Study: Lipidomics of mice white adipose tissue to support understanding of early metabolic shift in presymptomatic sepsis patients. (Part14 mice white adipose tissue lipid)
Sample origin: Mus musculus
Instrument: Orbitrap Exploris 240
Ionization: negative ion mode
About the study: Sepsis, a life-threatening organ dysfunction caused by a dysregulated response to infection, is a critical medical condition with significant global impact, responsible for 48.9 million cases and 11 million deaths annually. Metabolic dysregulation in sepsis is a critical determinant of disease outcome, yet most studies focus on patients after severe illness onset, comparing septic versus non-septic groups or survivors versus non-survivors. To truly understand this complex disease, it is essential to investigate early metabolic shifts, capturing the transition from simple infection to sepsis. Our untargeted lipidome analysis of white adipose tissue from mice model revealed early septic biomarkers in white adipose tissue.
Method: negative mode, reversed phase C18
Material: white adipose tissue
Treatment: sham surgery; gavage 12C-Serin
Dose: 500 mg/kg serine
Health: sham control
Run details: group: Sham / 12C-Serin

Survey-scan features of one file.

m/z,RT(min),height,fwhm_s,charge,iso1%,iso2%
1308.202,2.95,1.6e6,5,1,113,-
645.130,2.95,1.5e6,5,1,60,77
223.028,2.95,1.1e6,5,-,-,-
297.047,2.95,8.0e5,5,1,27,-
387.097,2.95,7.7e5,5,-,-,-
681.155,2.95,5.5e5,4,1,51,38
757.025,2.97,6.0e5,6,-,-,-
742.051,2.97,5.6e5,7,-,-,-
518.143,3.03,8.0e5,3,1,26,90
595.101,3.04,7.7e5,3,-,-,-
596.102,3.04,5.1e5,3,-,-,-
482.166,3.05,3.9e6,5,1,23,62
492.194,3.05,2.1e6,4,1,26,32
502.223,3.05,1.1e6,4,1,25,6
473.270,3.05,8.2e5,4,1,24,-
421.226,3.06,5.8e5,5,1,26,-
416.074,3.07,2.0e6,6,1,18,92
426.103,3.07,9.1e5,4,1,22,74
355.158,3.07,5.2e5,5,1,29,7
420.068,3.07,5.0e5,5,1,23,10
482.166,3.14,4.4e6,3,1,26,64
518.143,3.14,2.4e6,3,1,24,94
522.136,3.14,8.3e5,3,-,-,-
772.454,3.16,5.7e5,3,1,54,18
632.181,3.16,5.6e5,5,1,28,-
722.598,3.17,6.3e6,3,-,-,-
393.277,3.17,2.6e6,3,1,24,30
808.573,3.17,1.0e6,5,1,42,17
265.148,3.17,7.3e5,4,1,14,-
277.184,3.17,6.6e5,4,1,16,-
291.200,3.17,5.4e5,4,1,18,-
723.595,3.18,2.6e7,3,1,45,12
325.184,3.18,3.0e6,4,1,18,4
311.169,3.18,2.9e6,4,1,18,4
473.270,3.18,2.0e6,6,1,25,4
421.226,3.18,1.6e6,4,1,26,4
339.200,3.18,1.6e6,4,1,21,5
502.223,3.18,1.6e6,5,1,27,5
281.249,3.18,1.5e6,4,1,16,-
297.153,3.18,1.2e6,4,1,19,6
791.583,3.18,1.2e6,3,1,43,11
202.079,3.18,1.2e6,4,1,11,-
242.943,3.18,6.0e5,9,-,-,-
381.174,3.19,1.7e6,3,1,26,-
457.226,3.19,1.6e6,3,1,27,8
671.098,3.19,6.2e5,5,1,59,59
570.211,3.19,5.4e5,7,1,29,-
492.195,3.20,9.7e5,7,1,28,29
641.107,3.21,1.4e6,4,1,64,40
482.166,3.22,4.4e6,5,1,24,64
442.090,3.22,6.1e5,5,1,23,90
518.143,3.23,2.3e6,4,1,25,89
522.136,3.23,6.5e5,4,1,25,14
521.083,3.26,3.7e6,4,1,43,33
581.140,3.26,1.2e6,7,1,46,36
611.133,3.26,1.2e6,4,1,58,40
647.109,3.26,8.7e5,3,1,49,52
725.125,3.27,1.3e6,4,1,61,42
710.050,3.27,7.1e5,3,1,52,48
700.020,3.27,6.5e5,3,1,61,82
445.084,3.28,1.1e7,4,1,39,24
670.028,3.28,6.1e6,3,1,54,67
651.103,3.28,4.3e6,3,1,49,38
680.057,3.28,3.3e6,3,1,55,36
571.111,3.28,1.2e6,4,1,47,67
535.135,3.28,9.9e5,4,1,56,29
649.130,3.28,5.2e5,3,1,53,-
660.000,3.29,2.0e6,3,1,52,88
663.995,3.29,7.3e5,3,1,46,20
219.845,3.34,7.5e5,31,-,-,-
221.842,3.36,5.0e5,31,-,-,-
482.166,3.46,5.4e5,3,-,-,-
756.054,3.47,2.0e6,4,1,63,45
744.047,3.47,4.9e5,4,1,65,-
746.025,3.48,3.4e6,4,1,66,70
521.083,3.48,3.1e6,4,1,50,33
727.098,3.48,2.2e6,4,1,65,47
735.996,3.48,1.9e6,3,1,61,107
725.125,3.48,1.8e6,4,1,61,-
611.133,3.48,8.6e5,3,-,-,-
739.992,3.48,8.2e5,3,1,39,20
202.079,3.48,7.4e5,4,1,12,-
612.133,3.48,5.9e5,3,-,-,-
205.840,3.61,5.2e5,30,-,-,-
207.837,3.69,5.7e5,29,-,-,-
808.037,3.75,6.8e6,6,-,-,-
819.066,3.75,5.1e6,6,-,-,-
202.079,3.75,3.1e6,4,1,18,-
823.062,3.75,9.3e5,5,1,44,19
203.087,3.75,8.9e5,4,-,-,-
847.011,3.75,7.8e5,7,-,-,-
848.009,3.75,7.4e5,6,-,-,-
868.050,3.75,6.7e5,5,1,62,69
831.043,3.75,6.2e5,6,-,-,-
806.042,3.75,5.5e5,6,-,-,-
845.014,3.75,5.1e5,6,-,-,-
729.177,3.77,1.7e7,3,1,62,49
799.141,3.77,1.2e7,5,1,68,51
313.078,3.77,9.2e6,3,1,21,12
239.060,3.77,6.2e6,3,-,-,-
387.097,3.77,4.0e6,3,1,30,18
719.149,3.77,3.7e6,3,1,55,71
223.028,3.77,2.6e6,3,-,-,-
1420.264,3.77,1.7e6,5,1,138,-
1456.240,3.77,1.6e6,4,1,104,-
755.174,3.77,9.4e5,4,1,54,42
1437.316,3.77,6.1e5,3,1,111,-
240.059,3.78,8.0e5,3,-,-,-
297.047,3.78,7.3e5,3,-,-,-
241.056,3.78,6.1e5,3,-,-,-
810.035,3.79,7.8e6,6,1,58,45
818.065,3.79,7.1e6,6,-,-,-
820.064,3.79,6.2e6,6,1,56,32
809.038,3.79,4.6e6,6,-,-,-
828.094,3.79,3.4e6,5,1,68,59
519.103,3.79,9.6e5,4,1,45,32
844.014,3.79,8.8e5,6,-,-,-
833.042,3.79,5.7e5,6,1,51,-
846.011,3.80,1.1e6,7,-,-,-
744.047,3.82,8.9e5,5,1,56,80
725.121,3.82,5.5e5,5,1,57,38
219.845,3.95,6.6e5,57,-,-,-
570.153,4.01,1.1e6,4,1,33,99
580.181,4.02,1.2e6,4,1,31,65
595.101,4.06,2.6e6,4,1,55,39
444.106,4.06,1.7e6,5,1,20,90
454.134,4.06,5.6e5,4,1,21,63
510.197,4.14,7.1e5,4,1,24,60
818.065,4.14,5.4e5,5,1,65,81
546.174,4.15,5.9e5,5,1,27,92
758.080,4.17,1.1e6,3,1,53,64
739.156,4.17,1.1e6,5,1,58,40
752.047,4.17,4.9e5,4,1,44,20
748.052,4.18,1.3e6,4,1,59,96
914.009,4.38,6.3e5,7,1,76,-
916.007,4.42,7.3e5,7,1,68,49
743.139,4.43,1.4e6,7,1,63,59
202.079,4.46,7.9e5,6,1,13,-
763.992,4.47,3.5e6,5,1,57,99
755.096,4.47,2.3e6,5,1,61,46
774.021,4.47,1.9e6,5,1,61,74
767.988,4.47,1.5e6,4,1,40,22
755.961,4.47,1.3e6,4,1,55,52
753.964,4.47,1.1e6,4,1,55,-
564.344,4.54,1.4e6,5,1,36,7
207.837,4.58,6.3e5,41,-,-,-
205.840,4.58,6.2e5,41,-,-,-
918.032,4.76,8.4e5,8,-,-,-
921.029,4.76,7.6e5,8,1,91,60
884.053,4.77,7.7e6,7,-,-,-
892.084,4.77,6.1e6,7,1,79,89
887.051,4.77,1.9e6,7,1,57,-
907.059,4.77,5.2e5,7,1,62,-
202.079,4.78,2.5e6,5,1,11,-
203.087,4.78,7.4e5,5,-,-,-
803.196,4.79,1.8e7,4,1,71,58
239.060,4.79,1.4e7,4,-,-,-
873.159,4.79,1.0e7,6,1,71,57
882.055,4.79,6.4e6,8,1,71,-
223.028,4.79,5.4e6,4,-,-,-
793.168,4.79,2.9e6,5,1,79,94
902.113,4.79,2.9e6,6,1,71,61
313.078,4.79,2.9e6,4,1,22,12
241.056,4.79,1.5e6,4,-,-,-
829.193,4.79,9.3e5,4,1,66,43
820.186,4.79,9.2e5,4,1,69,54
224.027,4.79,7.7e5,4,-,-,-
225.025,4.79,6.2e5,4,-,-,-
942.068,4.79,5.9e5,6,1,82,80
240.058,4.81,1.7e6,5,1,9,-
387.097,4.81,1.7e6,4,1,38,19
885.053,4.82,4.7e6,7,1,79,-
895.082,4.82,3.2e6,7,1,72,32
920.030,4.83,1.1e6,8,-,-,-
919.033,4.83,5.8e5,8,-,-,-
789.144,4.96,1.8e6,5,1,72,61
914.009,4.96,1.3e6,5,1,78,-
671.099,4.96,1.2e6,5,1,62,47
743.139,4.96,1.2e6,5,1,72,54
905.113,4.96,7.9e5,5,1,74,58
924.037,4.96,7.0e5,5,1,79,84
905.978,4.96,5.1e5,5,1,63,61
916.006,4.97,1.6e6,5,1,59,49
724.083,5.18,5.4e5,5,1,58,39
704.026,5.19,2.2e6,5,1,51,101
695.130,5.19,2.1e6,5,1,48,34
714.054,5.19,2.1e6,5,1,54,64
708.021,5.19,8.3e5,5,1,45,19
695.994,5.19,5.5e5,5,1,38,55
870.001,5.33,2.1e6,5,1,55,55
868.003,5.33,1.8e6,5,1,78,-
202.079,5.33,9.0e5,6,1,16,-
743.139,5.34,5.7e6,5,1,71,56
878.032,5.34,3.0e6,5,1,78,95
859.105,5.34,1.4e6,5,1,67,61
857.131,5.34,1.4e6,5,1,77,-
806.134,5.34,1.1e6,5,1,73,61
779.115,5.34,1.1e6,5,1,65,90
888.060,5.34,7.6e5,5,1,58,62
207.837,5.37,6.1e5,78,-,-,-
